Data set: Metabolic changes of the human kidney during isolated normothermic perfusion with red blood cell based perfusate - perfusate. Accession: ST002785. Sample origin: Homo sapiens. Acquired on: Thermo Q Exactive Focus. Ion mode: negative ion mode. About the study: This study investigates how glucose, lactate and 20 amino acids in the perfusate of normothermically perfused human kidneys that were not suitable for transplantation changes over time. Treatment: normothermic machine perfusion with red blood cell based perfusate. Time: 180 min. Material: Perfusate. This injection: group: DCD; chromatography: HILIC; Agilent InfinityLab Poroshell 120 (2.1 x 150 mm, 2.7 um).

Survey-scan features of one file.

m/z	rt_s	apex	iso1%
159.095	662	6.0e4	-
119.069	662	5.4e4	-
179.073	662	4.8e4	-
270.868	662	4.6e4	-
176.933	662	3.3e4	-
96.986	662	2.9e4	-
188.056	662	1.3e5	-
457.029	662	1.2e5	-
444.177	662	9.3e4	-
705.112	662	7.0e4	-
433.132	662	5.2e4	-
505.101	662	4.9e4	-
164.513	663	1.6e5	-
139.080	663	9.9e4	-
202.036	663	7.8e4	-
405.027	663	4.3e4	-
155.081	663	3.4e4	-
173.499	663	1.9e5	-
316.541	663	6.1e4	-
148.991	663	1.2e5	-
175.994	663	3.7e4	-
132.030	664	1.2e5	-
445.968	664	7.8e4	-
439.107	664	6.8e4	-
75.008	664	2.9e4	-
353.997	664	1.2e5	-
644.189	664	8.1e4	-
119.070	664	4.4e4	-
119.001	664	4.3e4	-
122.033	664	3.4e4	-
444.970	665	9.8e4	-
329.193	665	3.2e4	-
97.959	665	3.1e4	-
678.038	665	9.6e4	-
446.965	665	4.7e4	-
677.039	665	1.2e5	-
216.070	665	9.6e4	-
679.036	665	7.4e4	-
338.017	665	7.4e4	-
315.254	665	4.2e4	-
663.059	665	3.7e4	-
75.009	665	3.6e4	-
392.010	666	1.3e5	-
119.000	666	5.1e4	-
291.220	666	4.5e4	-
98.956	666	1.4e5	-
328.871	666	4.1e4	-
140.986	666	4.7e4	-
122.033	666	4.0e4	-
503.035	666	3.9e4	-
358.143	667	4.8e4	-
178.963	667	3.9e4	-
661.062	667	3.7e4	-
671.162	667	3.4e4	-
384.045	667	2.5e5	-
201.025	667	1.4e5	-
411.020	667	9.3e4	23
487.129	667	7.5e4	-
600.139	667	7.3e4	-
393.662	667	5.6e4	50
202.072	667	4.5e4	-
476.083	667	4.4e4	-
644.092	667	3.9e4	60
649.193	667	3.6e4	-
515.031	667	3.1e4	-
159.066	668	1.0e5	-
321.041	668	1.0e5	-
290.949	668	6.0e4	-
335.035	668	6.0e4	-
311.018	668	5.8e4	-
288.083	668	4.5e4	-
328.867	668	4.2e4	-
134.054	668	3.4e4	-
688.142	668	3.2e4	-
157.021	668	2.4e5	13
263.114	668	3.0e4	-
163.955	668	2.9e4	-
385.047	669	3.4e4	-
434.073	669	3.1e4	-
643.089	669	9.3e4	-
334.027	669	8.6e4	-
308.054	669	6.7e4	-
377.024	669	4.1e4	-
486.060	669	3.7e4	-
308.552	669	3.4e4	-
129.056	669	2.3e5	-
687.140	669	1.2e5	-
124.040	669	6.1e4	-
166.509	669	5.3e4	-
140.986	669	5.2e4	-
369.060	669	5.1e4	-
646.256	669	5.0e4	36
321.542	669	3.9e4	62
88.012	669	3.5e4	-
249.098	669	2.9e4	-
229.083	669	2.9e4	-
145.050	670	2.6e5	-
247.093	670	1.5e5	-
273.073	670	1.1e5	-
299.565	670	5.0e4	-
583.173	670	5.0e4	-
122.033	670	4.8e4	-
159.939	670	4.7e4	-
203.104	670	4.5e4	-
187.072	670	4.0e4	-
175.902	670	2.9e4	-
161.045	670	2.6e5	11
159.114	670	5.6e4	-
169.976	670	5.2e4	-
467.993	670	5.2e4	-
163.955	670	4.2e4	-
244.001	670	3.8e4	-
96.986	670	3.4e4	-
245.114	670	3.3e4	-
422.045	670	3.0e4	-
617.118	671	1.2e5	-
164.510	671	9.8e4	-
332.038	671	5.4e4	-
421.042	672	2.5e5	-
294.091	672	6.7e4	-
366.985	672	3.6e4	-
144.030	672	3.5e4	-
349.098	672	8.3e4	-
337.019	672	7.0e4	-
504.994	672	5.4e4	-
494.551	672	4.4e4	50
77.298	672	3.5e4	-
411.033	672	3.5e4	-
681.048	672	2.9e4	-
165.009	673	1.1e5	-
114.934	673	3.8e4	-
75.009	673	3.4e4	-
168.006	673	4.4e4	-
88.040	673	2.6e5	-
494.049	673	1.0e5	-
311.019	673	4.8e4	-
136.991	673	4.8e4	-
92.975	673	4.8e4	-
393.044	673	4.0e4	-
946.145	673	3.5e4	-
217.003	674	1.5e5	-
472.573	674	1.1e5	36
721.066	674	1.0e5	24
425.017	674	7.3e4	-
332.028	674	5.8e4	-
343.066	674	5.0e4	-
340.021	674	4.6e4	-
140.986	674	4.5e4	-
638.096	674	3.7e4	-
119.070	674	4.6e4	-
291.213	675	5.7e4	-
131.035	675	1.7e5	-
130.948	675	1.4e5	-
423.038	675	6.7e4	-
290.948	675	5.7e4	-
328.867	675	5.6e4	-
212.005	675	5.1e4	-
618.112	676	6.4e4	-
386.039	676	4.9e4	-
637.591	676	3.0e4	-
146.054	676	3.7e4	-
98.967	677	5.1e4	-
88.040	677	2.3e5	-
122.025	677	3.3e4	-
160.061	677	5.8e4	-
180.067	678	3.1e4	-
370.061	678	4.1e4	-
175.036	679	6.6e4	-
186.986	679	5.8e4	-
96.986	679	3.4e4	-
580.163	679	3.0e4	-
416.096	679	8.9e4	40
125.900	679	3.3e4	-
142.979	680	6.7e4	-
126.056	681	6.3e4	-
461.980	681	1.6e5	-
348.104	681	1.4e5	-
418.031	681	1.2e5	-
171.006	681	1.1e5	-
187.025	681	4.6e4	-
228.877	681	4.1e4	-
143.915	681	3.0e4	-
144.066	682	2.9e4	-
156.005	682	1.1e5	-
122.907	682	8.3e4	-
310.054	682	4.1e4	-
237.894	682	2.9e4	-
420.027	682	4.0e4	-
226.072	682	3.7e4	-
166.015	682	3.5e4	-
463.979	683	1.6e5	-
140.917	683	1.2e5	-
168.050	683	1.0e5	-
270.003	683	6.3e4	-
505.167	683	4.6e4	-
119.001	683	4.1e4	-
379.085	683	3.9e4	-
645.188	683	3.7e4	-
304.067	683	3.0e4	-
198.077	683	2.9e4	-
125.024	683	2.9e4	-
173.072	684	4.6e4	-
504.165	684	1.9e5	-
565.188	684	1.0e5	-
205.072	684	7.6e4	-
155.065	684	4.6e4	-
861.266	685	3.3e4	-
247.990	685	5.7e4	-
308.060	685	3.0e4	-
95.980	685	8.4e4	-
790.244	685	4.8e4	-
316.116	686	5.3e4	-
190.036	686	4.2e4	-
96.986	686	3.6e4	-
151.026	686	3.0e4	-
163.025	686	2.6e5	-
100.986	686	6.0e4	-
232.979	686	4.6e4	-
566.157	686	3.7e4	-
202.946	686	3.2e4	-
167.057	686	1.2e5	-
555.154	686	8.6e4	-
210.992	686	5.7e4	-
331.114	686	4.9e4	-
122.033	686	3.0e4	-
110.985	687	7.6e4	-
125.900	687	3.5e4	-
436.059	688	2.9e4	-
167.983	688	7.5e4	-
159.077	688	4.1e4	-
364.055	689	4.3e4	-
427.007	689	3.1e4	-
191.056	689	8.0e4	-
271.093	689	1.9e5	12
202.036	689	9.7e4	-
303.083	689	4.9e4	-
403.076	689	4.0e4	-
96.976	690	9.6e4	-
311.086	690	8.0e4	-
601.138	690	6.4e4	-
157.006	690	6.3e4	-
225.008	690	3.8e4	-
158.993	691	1.6e5	-
576.190	691	4.9e4	-
159.077	691	4.2e4	-
389.029	691	5.4e4	-
551.091	691	2.9e4	-
125.900	691	3.6e4	-
144.975	691	2.8e4	-
189.088	692	5.1e4	-
76.970	692	4.6e4	-
218.031	692	3.5e4	-
178.973	692	2.0e5	-
246.950	692	6.0e4	-
368.040	692	4.8e4	-
284.919	692	4.7e4	-
210.910	692	4.4e4	-
159.077	692	4.1e4	-
159.965	692	3.7e4	-
157.014	692	3.1e4	-
98.972	693	1.8e5	-
195.906	693	1.5e5	-
196.902	693	5.2e4	-
272.883	693	4.1e4	-
175.025	694	1.5e5	-
162.041	694	8.4e4	-
306.083	694	4.9e4	-
232.998	694	3.7e4	-
455.081	694	2.5e5	16
290.088	694	2.0e5	-
373.065	694	1.7e5	-
274.872	694	1.4e5	-
315.041	694	1.4e5	16
386.050	694	9.9e4	-
371.085	694	5.9e4	-
238.918	694	5.7e4	-
192.911	694	5.4e4	-
216.928	694	4.9e4	-
252.924	694	3.8e4	-
431.016	694	3.6e4	-
112.937	694	3.2e4	-
175.946	694	3.1e4	-
272.876	694	3.1e4	-
176.936	694	1.4e5	-
254.913	694	1.3e5	-
178.951	694	9.2e4	-
258.877	694	6.2e4	-
228.004	694	3.9e4	-
203.020	694	3.8e4	-
159.077	694	3.6e4	-
370.054	694	3.2e4	-
270.878	694	2.9e4	-
204.015	695	4.5e4	-
178.905	695	3.1e4	-
98.974	695	5.6e4	-
186.965	695	2.9e4	-
197.895	695	1.1e5	-
181.900	695	6.4e4	-
140.986	695	5.7e4	-
288.950	695	5.0e4	-
203.916	695	4.9e4	-
189.004	695	4.4e4	-
439.086	695	4.2e4	-
125.900	695	3.9e4	-
389.050	696	9.0e4	-
142.996	696	6.5e4	-
119.069	696	5.3e4	-
229.002	696	3.2e4	-
234.933	696	1.6e5	-
314.890	696	1.3e5	-
386.039	696	1.1e5	-
314.899	696	1.1e5	-
157.087	696	6.7e4	-
298.895	696	2.8e4	-
194.937	697	5.6e4	-
541.054	697	4.2e4	-
370.910	697	7.9e4	-
170.970	697	3.6e4	-
125.900	698	3.6e4	-
115.004	698	7.5e4	-
202.948	698	7.0e4	-
78.956	698	6.7e4	-
484.025	698	3.5e4	-
143.970	698	3.2e4	-
294.915	699	1.3e5	-
152.035	699	4.7e4	-
504.994	699	6.3e4	-
292.926	699	4.8e4	-
350.750	700	8.4e4	-
446.873	700	5.5e4	-
366.983	700	4.5e4	-
287.078	700	1.2e5	-
907.850	700	9.4e4	-
199.957	701	1.5e5	-
446.028	701	1.4e5	-
535.072	701	8.2e4	-
257.948	701	7.5e4	-
195.935	701	2.2e5	-
202.987	701	1.3e5	-
212.913	701	1.4e5	-
465.042	701	9.9e4	-
663.854	701	9.8e4	-
256.871	701	8.3e4	-
276.880	701	7.3e4	-
624.860	702	2.4e5	-
879.309	702	2.0e5	-
467.047	702	1.8e5	-
813.964	702	1.5e5	-
234.975	703	1.7e5	-
354.928	703	8.8e4	-
625.856	703	2.3e5	-
121.039	703	2.2e5	-
902.749	703	1.0e5	-
133.014	704	2.3e5	-
86.975	704	2.7e5	-
205.035	704	2.5e5	-
714.819	704	2.1e5	-
801.815	705	2.7e5	-
149.009	705	2.2e5	-
360.949	705	1.3e5	-
466.863	705	2.5e5	79
724.828	705	2.3e5	-
534.071	705	2.2e5	-
626.838	705	2.3e5	-
711.360	705	1.7e5	-
403.832	706	2.7e5	-
555.343	706	2.3e5	-
554.845	706	2.0e5	-
802.800	706	1.6e5	-
357.910	706	2.2e5	-
467.861	706	1.6e5	-
548.845	707	2.1e5	-
70.419	707	1.0e5	-
615.868	707	1.6e5	-
813.965	707	1.4e5	-
935.892	707	1.3e5	-
394.837	708	2.0e5	-
93.981	708	1.8e5	-
974.275	708	1.4e5	-
76.978	708	1.3e5	-
625.855	708	2.5e5	-
879.808	708	2.3e5	-
234.976	708	2.2e5	-
570.800	708	2.1e5	-
348.865	708	1.4e5	-
313.355	708	1.4e5	-
284.268	708	1.3e5	-
85.029	708	7.6e4	-
199.957	708	2.2e5	-
643.325	708	1.8e5	-
366.983	708	1.5e5	-
704.850	709	2.6e5	-
636.824	709	1.8e5	-
819.872	709	2.1e5	-
534.871	709	2.1e5	-
350.050	709	1.2e5	-
276.880	709	1.2e5	-
320.062	710	1.8e5	-
354.928	710	1.1e5	-
353.928	710	2.1e5	-
